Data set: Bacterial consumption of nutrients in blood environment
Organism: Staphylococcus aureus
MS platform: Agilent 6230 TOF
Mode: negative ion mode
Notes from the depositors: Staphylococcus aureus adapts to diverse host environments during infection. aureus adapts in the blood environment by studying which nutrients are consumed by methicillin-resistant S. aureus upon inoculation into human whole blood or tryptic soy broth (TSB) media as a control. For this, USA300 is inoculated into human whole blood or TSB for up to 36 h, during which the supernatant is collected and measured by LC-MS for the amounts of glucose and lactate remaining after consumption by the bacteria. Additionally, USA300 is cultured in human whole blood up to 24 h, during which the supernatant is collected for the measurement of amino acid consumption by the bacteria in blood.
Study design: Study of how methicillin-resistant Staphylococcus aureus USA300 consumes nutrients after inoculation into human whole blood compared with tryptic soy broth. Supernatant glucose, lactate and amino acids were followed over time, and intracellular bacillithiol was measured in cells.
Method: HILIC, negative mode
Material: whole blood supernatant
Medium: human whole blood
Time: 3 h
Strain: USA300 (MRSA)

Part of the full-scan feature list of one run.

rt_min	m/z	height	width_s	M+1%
4.55	794.531	1.8e4	40	-
4.55	206.960	1.2e4	34	-
4.55	88.004	8.3e3	83	-
4.55	219.008	6.6e3	19	-
4.57	854.566	1.4e4	30	57
4.57	256.941	1.3e4	10	-
4.57	124.980	1.2e4	9	-
4.57	164.956	1.2e4	104	-
4.57	137.003	8.7e3	13	-
4.57	1038.005	7.4e3	14	-
4.57	101.967	6.6e3	64	-
4.58	793.533	2.0e4	36	-
4.58	860.517	1.6e4	35	-
4.58	147.972	1.1e4	64	-
4.58	572.114	8.1e3	23	-
4.58	1023.488	6.8e3	9	-
4.58	362.955	6.2e3	6	-
4.60	870.546	3.7e4	34	-
4.60	242.042	1.4e4	22	-
4.60	283.002	1.3e4	22	-
4.60	104.954	1.2e4	75	-
4.60	133.946	1.0e4	19	-
4.60	243.035	1.0e4	50	-
4.60	928.505	9.6e3	37	-
4.60	795.533	8.5e3	38	-
4.60	226.049	8.0e3	18	-
4.62	224.950	2.1e4	62	-
4.62	151.050	1.8e4	60	-
4.62	160.960	1.3e4	50	-
4.62	186.002	1.2e4	47	-
4.62	830.584	1.1e4	47	44
4.62	296.978	6.5e3	8	-
4.62	1006.522	6.2e3	33	71
4.63	289.947	1.5e4	28	-
4.63	938.531	1.4e4	37	61
4.63	159.064	1.4e4	54	-
4.63	132.012	1.2e4	6	-
4.63	248.047	1.0e4	13	-
4.63	861.521	9.1e3	32	-
4.63	302.067	8.8e3	12	-
